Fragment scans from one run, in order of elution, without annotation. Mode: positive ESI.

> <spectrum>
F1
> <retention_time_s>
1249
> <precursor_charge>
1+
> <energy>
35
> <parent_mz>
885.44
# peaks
513.34,"100"
867.18,"10"
770.83,"5"
868.24,"5"

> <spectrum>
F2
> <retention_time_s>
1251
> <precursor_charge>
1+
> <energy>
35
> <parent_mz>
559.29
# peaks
499.23,"100"
540.79,"14"
440.24,"14"
541.47,"13"
517.40,"9"
479.31,"7"
542.34,"5"
522.89,"5"

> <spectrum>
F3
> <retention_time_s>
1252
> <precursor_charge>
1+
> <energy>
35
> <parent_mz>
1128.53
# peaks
513.38,"100"
1110.66,"74"
1110.05,"12"

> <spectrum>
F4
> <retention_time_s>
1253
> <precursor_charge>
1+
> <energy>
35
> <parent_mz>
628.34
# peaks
513.36,"100"
610.13,"16"
591.53,"6"
592.37,"4"

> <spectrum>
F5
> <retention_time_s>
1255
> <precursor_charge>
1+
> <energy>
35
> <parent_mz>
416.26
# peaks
399.13,"100"
397.98,"88"
381.28,"47"
175.11,"42"
328.04,"33"
229.04,"23"
321.99,"13"
397.24,"13"
379.78,"11"
158.16,"8"
170.99,"7"
246.18,"7"
373.09,"7"
322.92,"7"
326.98,"6"
385.74,"6"
345.36,"6"
215.30,"6"
382.30,"6"
372.01,"5"
242.04,"5"
388.28,"5"

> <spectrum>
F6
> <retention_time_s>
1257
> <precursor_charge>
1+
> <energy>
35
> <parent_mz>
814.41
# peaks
513.35,"100"
795.87,"6"
796.75,"4"

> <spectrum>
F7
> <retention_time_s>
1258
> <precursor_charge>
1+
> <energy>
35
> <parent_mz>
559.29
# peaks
499.26,"100"
541.35,"33"
440.14,"12"
479.42,"9"
517.34,"8"
444.86,"4"
539.05,"4"
524.12,"4"

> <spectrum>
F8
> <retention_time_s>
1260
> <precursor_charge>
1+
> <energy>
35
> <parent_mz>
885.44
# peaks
513.35,"100"
867.17,"10"
770.68,"6"

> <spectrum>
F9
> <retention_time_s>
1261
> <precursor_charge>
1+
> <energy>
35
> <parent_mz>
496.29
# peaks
453.28,"100"
479.16,"92"
478.02,"85"
381.40,"35"
339.19,"26"
326.26,"22"
477.17,"18"
255.20,"18"
403.02,"16"
461.30,"16"
451.45,"12"
401.89,"12"
382.29,"10"
356.15,"9"
268.23,"9"
460.20,"8"
467.93,"8"
366.06,"7"
487.26,"7"
424.31,"7"
311.14,"7"
438.63,"6"

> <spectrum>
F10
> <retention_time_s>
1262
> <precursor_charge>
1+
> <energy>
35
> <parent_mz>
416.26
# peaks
397.93,"100"
399.14,"99"
381.18,"55"
175.15,"43"
327.97,"31"
229.18,"28"
322.01,"15"
327.23,"14"
374.78,"13"
382.22,"11"
158.06,"9"
406.94,"9"
322.85,"8"
379.68,"8"
215.11,"7"
386.00,"6"
329.08,"6"
395.77,"5"
142.96,"5"
345.55,"5"
242.10,"5"
170.87,"4"

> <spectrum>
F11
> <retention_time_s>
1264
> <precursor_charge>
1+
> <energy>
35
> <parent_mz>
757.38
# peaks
513.43,"100"
739.48,"17"
738.69,"15"
721.01,"14"
643.14,"11"
607.27,"4"

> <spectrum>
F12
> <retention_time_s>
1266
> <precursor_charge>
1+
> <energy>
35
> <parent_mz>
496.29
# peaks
479.20,"100"
453.46,"99"
477.63,"78"
478.32,"58"
381.39,"44"
339.28,"29"
255.12,"23"
326.18,"22"
452.80,"18"
461.20,"17"
487.67,"17"
451.28,"15"
467.98,"15"
402.92,"14"
268.23,"13"
401.90,"11"
366.26,"11"
382.30,"10"
465.52,"10"
356.20,"9"
454.74,"9"
311.34,"8"

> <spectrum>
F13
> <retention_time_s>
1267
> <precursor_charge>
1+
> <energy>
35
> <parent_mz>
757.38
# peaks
513.32,"100"
738.91,"23"
642.94,"16"
721.06,"14"
739.69,"12"
738.17,"7"

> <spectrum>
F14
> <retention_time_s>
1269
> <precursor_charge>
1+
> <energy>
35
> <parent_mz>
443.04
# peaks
424.90,"100"
265.91,"19"
426.21,"17"
407.17,"11"
423.96,"11"
348.73,"10"
398.96,"8"
433.51,"8"
422.86,"7"
414.95,"7"
329.11,"6"
264.97,"6"
199.96,"5"
442.91,"5"
381.33,"5"
401.81,"5"
400.20,"4"
231.98,"4"

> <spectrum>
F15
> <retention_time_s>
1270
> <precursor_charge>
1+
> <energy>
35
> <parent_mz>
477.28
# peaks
459.05,"100"
460.04,"65"
458.40,"32"
442.17,"32"
236.14,"29"
362.76,"22"
382.84,"22"
432.96,"20"
383.93,"17"
406.46,"17"
247.08,"17"
347.26,"15"
440.75,"15"
364.19,"13"
457.15,"12"
449.27,"11"
447.31,"10"
322.43,"9"
443.10,"8"
468.69,"7"
435.78,"7"
335.22,"7"

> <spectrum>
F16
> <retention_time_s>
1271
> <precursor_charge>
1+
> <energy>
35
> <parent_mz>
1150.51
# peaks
1132.54,"100"
994.45,"24"
535.43,"21"
1114.26,"17"
475.38,"15"
976.56,"14"
638.27,"13"
1133.62,"7"
1090.49,"7"
1116.94,"6"
1115.44,"5"
1131.18,"5"
1024.04,"5"
620.31,"5"
1021.34,"4"
1112.17,"4"

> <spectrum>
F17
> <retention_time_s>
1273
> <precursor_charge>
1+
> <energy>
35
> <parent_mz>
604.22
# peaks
586.08,"100"
587.05,"47"
585.33,"46"
594.27,"41"
543.62,"40"
544.35,"36"
594.92,"34"
508.21,"31"
567.99,"26"
490.03,"24"
583.57,"18"
558.11,"16"
510.02,"16"
550.24,"13"
559.95,"13"
568.62,"12"
574.09,"12"
584.33,"9"
588.10,"9"
482.22,"9"
566.05,"8"
507.24,"8"

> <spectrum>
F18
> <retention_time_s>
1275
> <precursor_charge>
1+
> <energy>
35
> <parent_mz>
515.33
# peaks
498.41,"100"
497.50,"66"
481.34,"56"
496.66,"56"
175.09,"54"
480.29,"48"
257.34,"45"
242.14,"39"
341.29,"20"
224.89,"17"
256.72,"17"
274.25,"16"
454.32,"14"
367.15,"12"
340.31,"11"
368.23,"11"
385.27,"10"
158.08,"9"
479.23,"8"
312.19,"7"
271.27,"7"
269.10,"7"

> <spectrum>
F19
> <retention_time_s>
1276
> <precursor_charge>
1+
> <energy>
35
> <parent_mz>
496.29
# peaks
479.13,"100"
453.31,"87"
478.04,"49"
477.34,"23"
339.24,"23"
381.31,"21"
255.20,"14"
326.13,"13"
401.97,"12"
382.25,"11"
460.12,"10"
461.40,"9"
402.98,"8"
268.08,"8"
451.09,"8"
452.09,"7"
311.11,"7"
439.28,"7"
487.09,"7"
468.14,"6"
450.37,"5"
475.84,"5"

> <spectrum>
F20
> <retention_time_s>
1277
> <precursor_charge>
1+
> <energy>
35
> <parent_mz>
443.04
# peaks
424.95,"100"
265.96,"37"
426.05,"24"
424.09,"24"
200.01,"13"
264.93,"12"
348.92,"9"
434.23,"8"
407.25,"7"
399.00,"7"
442.85,"7"
336.10,"6"
231.97,"6"
422.91,"5"
397.16,"5"
398.05,"5"
384.05,"4"
348.24,"4"

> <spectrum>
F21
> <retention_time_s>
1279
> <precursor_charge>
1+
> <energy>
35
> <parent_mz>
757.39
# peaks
513.32,"100"
739.47,"22"
738.77,"20"
643.38,"14"
721.09,"14"
642.64,"9"
662.89,"4"
697.11,"4"

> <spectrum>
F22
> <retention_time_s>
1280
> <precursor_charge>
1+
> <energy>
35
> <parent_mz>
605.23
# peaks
587.46,"100"
586.85,"76"
544.20,"64"
569.29,"58"
568.52,"53"
586.21,"52"
490.79,"31"
595.33,"28"
545.17,"26"
588.43,"25"
575.53,"21"
508.25,"20"
510.97,"17"
584.63,"15"
574.49,"14"
507.30,"13"
561.31,"13"
567.03,"13"
589.41,"11"
509.25,"11"
560.27,"10"
596.13,"10"

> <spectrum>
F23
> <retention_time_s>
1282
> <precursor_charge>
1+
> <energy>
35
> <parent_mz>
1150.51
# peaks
1132.72,"100"
1132.04,"65"
535.34,"37"
994.48,"33"
1114.53,"23"
475.21,"22"
517.30,"17"
1090.10,"11"
976.40,"8"
638.26,"8"
378.39,"8"
1086.10,"8"
1091.81,"7"
1035.81,"7"
379.42,"7"
1057.81,"6"
1119.01,"6"
1128.32,"6"
1115.19,"5"
1088.61,"5"
1115.83,"5"
792.67,"5"

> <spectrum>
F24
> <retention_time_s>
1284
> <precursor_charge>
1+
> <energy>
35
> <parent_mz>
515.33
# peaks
498.32,"100"
497.29,"91"
175.12,"57"
480.27,"54"
257.18,"53"
481.44,"52"
242.09,"39"
496.39,"23"
341.22,"21"
274.19,"16"
224.90,"13"
454.36,"13"
385.33,"11"
340.23,"10"
339.21,"8"
367.27,"8"
368.22,"8"
269.17,"8"
382.23,"7"
402.21,"7"
271.24,"7"
312.26,"7"

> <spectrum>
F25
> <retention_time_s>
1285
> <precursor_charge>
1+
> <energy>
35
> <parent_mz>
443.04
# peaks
424.96,"100"
426.09,"60"
265.99,"53"
424.17,"31"
200.08,"23"
265.05,"14"
349.00,"13"
322.96,"13"
336.07,"11"
423.18,"10"
422.20,"9"
434.19,"9"
399.04,"8"
384.02,"8"
329.14,"8"
442.78,"7"
231.97,"7"
385.02,"7"
406.99,"6"
401.89,"6"
397.14,"6"
400.24,"6"

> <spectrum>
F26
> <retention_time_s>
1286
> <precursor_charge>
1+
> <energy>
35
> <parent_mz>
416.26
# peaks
397.92,"100"
399.17,"85"
381.25,"54"
175.17,"34"
327.89,"30"
229.23,"17"
326.95,"12"
380.12,"11"
322.05,"10"
329.08,"10"
388.15,"9"
407.41,"9"
396.19,"7"
158.03,"7"
374.91,"7"
322.96,"7"
371.14,"6"
171.00,"6"
353.74,"6"
242.08,"6"
372.16,"6"
385.83,"5"

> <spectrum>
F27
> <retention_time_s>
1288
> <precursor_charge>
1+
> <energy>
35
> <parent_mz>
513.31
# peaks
496.36,"100"
495.26,"73"
339.12,"37"
311.18,"33"
453.33,"33"
268.03,"32"
175.09,"32"
479.29,"20"
356.26,"13"
338.38,"10"
478.54,"10"
255.16,"9"
155.13,"7"
451.27,"7"
416.27,"6"
326.35,"6"
418.69,"6"
399.19,"6"
381.31,"5"
494.26,"5"
366.21,"5"
357.23,"4"

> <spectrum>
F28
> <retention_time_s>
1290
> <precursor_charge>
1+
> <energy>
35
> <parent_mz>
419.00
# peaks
401.12,"100"
400.39,"41"
324.95,"18"
403.08,"12"
418.83,"9"
383.00,"9"
374.49,"9"
390.19,"8"
382.05,"8"
402.23,"7"
305.03,"6"
329.10,"5"
303.53,"4"

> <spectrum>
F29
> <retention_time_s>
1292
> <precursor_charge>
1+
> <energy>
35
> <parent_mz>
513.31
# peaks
496.31,"100"
495.30,"63"
339.24,"36"
175.14,"32"
268.05,"31"
311.14,"30"
453.39,"26"
479.35,"20"
356.28,"14"
494.57,"12"
338.43,"11"
255.11,"9"
478.20,"9"
155.10,"9"
326.25,"8"
399.29,"6"
381.22,"5"
416.20,"5"
239.93,"5"
451.32,"5"
452.77,"5"
477.08,"4"

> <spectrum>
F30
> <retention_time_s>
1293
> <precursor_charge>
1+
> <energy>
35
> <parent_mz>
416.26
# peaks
397.96,"100"
399.23,"82"
381.18,"37"
175.08,"30"
327.98,"25"
229.12,"17"
397.19,"13"
215.05,"11"
321.85,"10"
322.86,"9"
158.07,"8"
380.07,"8"
415.91,"7"
345.77,"7"
329.01,"7"
170.99,"7"
301.48,"6"
327.03,"6"
395.92,"5"
382.29,"5"
374.90,"5"
371.81,"5"

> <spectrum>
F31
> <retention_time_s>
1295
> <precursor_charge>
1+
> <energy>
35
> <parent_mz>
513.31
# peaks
496.34,"100"
495.26,"70"
339.27,"36"
268.05,"32"
453.28,"30"
311.17,"29"
175.11,"28"
479.26,"21"
356.17,"11"
155.09,"9"
326.20,"7"
399.06,"7"
255.21,"7"
338.39,"6"
416.36,"6"
478.19,"6"
418.85,"6"
381.28,"6"
357.35,"5"
451.10,"5"

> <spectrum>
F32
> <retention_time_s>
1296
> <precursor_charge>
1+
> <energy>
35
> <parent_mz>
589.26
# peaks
571.52,"100"
570.77,"90"
572.38,"66"
579.69,"52"
553.44,"24"
475.01,"18"
552.61,"16"
573.31,"16"
580.66,"14"
529.15,"14"
495.86,"14"
494.85,"11"
545.56,"11"
569.89,"9"
559.07,"9"
544.56,"8"
568.83,"7"
547.94,"6"
567.84,"6"
555.36,"6"
473.42,"5"
492.68,"5"

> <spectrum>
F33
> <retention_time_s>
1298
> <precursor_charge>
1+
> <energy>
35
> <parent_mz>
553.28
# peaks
493.26,"100"
536.11,"49"
535.02,"43"
422.26,"27"
518.30,"14"
534.28,"12"
438.22,"11"
458.88,"10"
516.89,"9"
438.96,"8"
532.76,"7"
511.44,"7"
543.75,"6"
492.61,"6"
508.59,"6"
459.89,"6"
510.22,"6"
425.11,"4"

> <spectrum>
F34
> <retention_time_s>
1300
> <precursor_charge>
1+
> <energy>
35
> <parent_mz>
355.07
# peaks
267.01,"100"
336.89,"62"
309.04,"13"
285.00,"11"
270.05,"11"
339.05,"7"
354.85,"6"
337.92,"6"
327.23,"4"
298.06,"4"

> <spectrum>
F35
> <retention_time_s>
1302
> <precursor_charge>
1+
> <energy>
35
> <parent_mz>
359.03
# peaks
340.88,"100"
175.10,"21"
342.10,"17"
324.22,"10"
358.91,"9"
270.07,"5"
158.01,"5"
331.10,"5"

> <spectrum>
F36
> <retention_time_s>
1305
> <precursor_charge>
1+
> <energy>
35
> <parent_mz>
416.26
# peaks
399.16,"100"
398.08,"80"
381.24,"53"
328.08,"37"
397.33,"30"
175.04,"29"
327.03,"15"
229.24,"13"
321.72,"11"
395.77,"11"
374.98,"10"
158.03,"10"
370.09,"9"
382.27,"9"
388.00,"8"
380.05,"8"
371.27,"8"
328.98,"8"
374.12,"7"
322.76,"7"
215.08,"6"
345.36,"6"

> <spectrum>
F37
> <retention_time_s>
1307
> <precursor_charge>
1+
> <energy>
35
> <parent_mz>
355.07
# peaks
266.98,"100"
336.96,"64"
284.87,"14"
270.11,"11"
336.27,"10"
309.09,"8"
337.87,"6"
354.69,"5"
325.88,"5"
339.01,"5"
260.82,"4"
310.94,"4"

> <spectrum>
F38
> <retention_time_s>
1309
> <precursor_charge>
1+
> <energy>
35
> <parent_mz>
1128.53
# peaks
513.45,"100"
1110.63,"72"
1013.85,"5"
1109.99,"5"

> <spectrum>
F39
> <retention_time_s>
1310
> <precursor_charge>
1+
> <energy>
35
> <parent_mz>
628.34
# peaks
513.37,"100"
609.97,"18"
610.71,"5"
592.07,"5"

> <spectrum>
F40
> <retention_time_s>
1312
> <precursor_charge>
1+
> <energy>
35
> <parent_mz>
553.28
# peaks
493.22,"100"
535.00,"66"
536.12,"50"
518.12,"23"
534.32,"22"
422.27,"20"
516.83,"17"
458.92,"13"
509.03,"12"
438.95,"10"
533.06,"10"
438.32,"9"
510.15,"8"
416.97,"7"
482.51,"6"
459.96,"5"
493.99,"5"
543.96,"5"
511.96,"5"
426.34,"5"
425.04,"5"
523.46,"4"

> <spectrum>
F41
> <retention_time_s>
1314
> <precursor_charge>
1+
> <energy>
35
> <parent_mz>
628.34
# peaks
513.39,"100"
609.76,"18"
610.60,"8"
592.00,"7"

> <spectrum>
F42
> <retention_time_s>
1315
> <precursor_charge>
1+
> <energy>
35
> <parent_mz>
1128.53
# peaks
513.40,"100"
1110.60,"59"
1110.00,"18"
999.59,"8"

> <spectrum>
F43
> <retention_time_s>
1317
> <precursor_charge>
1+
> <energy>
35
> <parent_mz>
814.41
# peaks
513.31,"100"
795.79,"10"
699.77,"4"

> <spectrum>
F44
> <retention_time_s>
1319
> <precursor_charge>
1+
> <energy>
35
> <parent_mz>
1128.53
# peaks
513.46,"100"
1110.60,"87"
1109.95,"10"
1111.69,"7"
999.56,"4"

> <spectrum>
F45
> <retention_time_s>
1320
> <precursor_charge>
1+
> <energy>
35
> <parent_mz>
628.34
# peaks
513.38,"100"
610.60,"14"
609.83,"11"
609.22,"5"
592.08,"4"

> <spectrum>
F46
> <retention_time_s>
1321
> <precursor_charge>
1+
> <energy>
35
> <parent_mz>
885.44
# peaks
513.37,"100"
867.41,"10"
866.52,"8"
771.16,"5"
848.89,"4"

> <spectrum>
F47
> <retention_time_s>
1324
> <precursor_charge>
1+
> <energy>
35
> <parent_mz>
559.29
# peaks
499.29,"100"
540.61,"49"
541.60,"38"
464.93,"11"
522.90,"11"
517.44,"10"
479.37,"9"
444.95,"9"
539.19,"6"
440.19,"5"
542.47,"5"
521.88,"5"
512.94,"5"
550.23,"5"
465.89,"5"
520.94,"4"
427.88,"4"
514.97,"4"
500.46,"4"

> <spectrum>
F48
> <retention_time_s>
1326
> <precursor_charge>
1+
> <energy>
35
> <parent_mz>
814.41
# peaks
513.30,"100"
796.32,"5"
795.56,"4"
628.55,"4"

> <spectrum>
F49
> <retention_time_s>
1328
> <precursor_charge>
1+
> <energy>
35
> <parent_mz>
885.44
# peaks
513.35,"100"
867.17,"14"
770.68,"7"
866.21,"6"
868.43,"6"

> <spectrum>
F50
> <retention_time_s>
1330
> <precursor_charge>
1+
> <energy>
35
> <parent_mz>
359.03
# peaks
340.89,"100"
175.09,"19"
342.01,"11"
358.85,"9"
324.33,"8"
314.96,"5"
270.25,"4"
269.21,"4"
338.98,"4"
317.60,"4"

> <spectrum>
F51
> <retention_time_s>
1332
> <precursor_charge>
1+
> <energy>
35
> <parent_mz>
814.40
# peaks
513.36,"100"
795.71,"7"
796.64,"6"
699.82,"6"
777.96,"4"

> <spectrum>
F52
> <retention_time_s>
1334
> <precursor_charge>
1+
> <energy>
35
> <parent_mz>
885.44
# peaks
513.44,"100"
866.66,"9"
867.38,"9"
770.83,"7"
849.20,"4"

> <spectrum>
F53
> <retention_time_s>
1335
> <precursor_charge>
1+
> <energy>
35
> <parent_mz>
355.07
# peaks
267.00,"100"
337.03,"52"
336.35,"11"
338.05,"9"
284.93,"9"
270.23,"6"
309.19,"5"
298.13,"5"
354.73,"5"
311.04,"5"
261.08,"5"
326.65,"4"
269.59,"4"

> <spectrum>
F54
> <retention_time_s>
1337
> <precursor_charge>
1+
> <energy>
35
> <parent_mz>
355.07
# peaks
266.99,"100"
337.02,"50"
336.42,"17"
269.99,"12"
338.04,"12"
285.01,"11"
308.85,"9"
284.36,"7"
327.22,"6"
354.71,"6"
319.07,"5"
311.10,"4"
298.12,"4"
261.01,"4"

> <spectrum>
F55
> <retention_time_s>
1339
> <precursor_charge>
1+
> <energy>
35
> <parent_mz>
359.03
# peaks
340.84,"100"
175.18,"17"
324.23,"14"
342.00,"11"
358.73,"11"
315.08,"7"
314.35,"6"
338.85,"6"
322.85,"4"

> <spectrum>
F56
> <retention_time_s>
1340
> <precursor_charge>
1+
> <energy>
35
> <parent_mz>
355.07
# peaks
266.98,"100"
337.04,"56"
284.97,"16"
336.40,"14"
338.02,"13"
309.17,"9"
270.22,"8"
354.90,"6"
261.05,"5"
339.10,"5"
327.12,"5"
334.96,"5"
297.97,"4"

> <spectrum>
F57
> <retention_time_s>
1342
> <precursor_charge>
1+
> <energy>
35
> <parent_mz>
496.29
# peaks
478.16,"100"
453.28,"79"
479.25,"71"
477.47,"39"
452.07,"23"
420.98,"20"
461.16,"19"
402.85,"17"
254.99,"17"
326.26,"17"
459.95,"17"
378.06,"16"
401.76,"14"
451.06,"13"
463.69,"12"
381.48,"12"
339.31,"11"
366.05,"9"
468.28,"8"
382.35,"8"
450.14,"7"
433.76,"7"

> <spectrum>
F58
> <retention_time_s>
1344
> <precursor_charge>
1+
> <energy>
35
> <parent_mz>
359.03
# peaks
340.90,"100"
175.14,"16"
324.17,"14"
341.95,"13"
358.93,"11"
322.99,"8"
338.86,"8"
314.71,"7"
270.03,"7"
317.95,"6"
286.95,"5"
264.92,"5"

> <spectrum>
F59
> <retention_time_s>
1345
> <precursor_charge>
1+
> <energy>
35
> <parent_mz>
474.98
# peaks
457.96,"100"
456.93,"76"
456.17,"19"
265.94,"18"
439.06,"12"
295.94,"11"
431.05,"10"
380.91,"9"
361.06,"9"
298.02,"8"
455.02,"7"
474.71,"7"
429.72,"7"
378.16,"6"
263.80,"5"
428.79,"5"
378.99,"5"
360.39,"5"

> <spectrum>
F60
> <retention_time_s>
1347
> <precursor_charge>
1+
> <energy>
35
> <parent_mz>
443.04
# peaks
265.99,"100"
426.04,"49"
425.02,"41"
199.99,"32"
264.97,"29"
322.94,"14"
424.18,"14"
336.13,"11"
232.02,"10"
155.81,"5"
234.03,"5"
348.95,"4"

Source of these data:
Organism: Homo sapiens
Mass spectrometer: Thermo LTQ XL
Preparation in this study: Sweat pooled, frozen, lyophilized; SDS-PAGE in 2 gels (175 ug peptides or 2 ug protein), slices excised, in-gel digested, reversed-phase nanoLC-MS/MS (Easy-Spray PepMap) on LTQ XL.
Sample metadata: treatment: exercise on treadmill; material: sweat; method: gel loaded with 175ug_Peptide; fraction: gel slice 7
Title: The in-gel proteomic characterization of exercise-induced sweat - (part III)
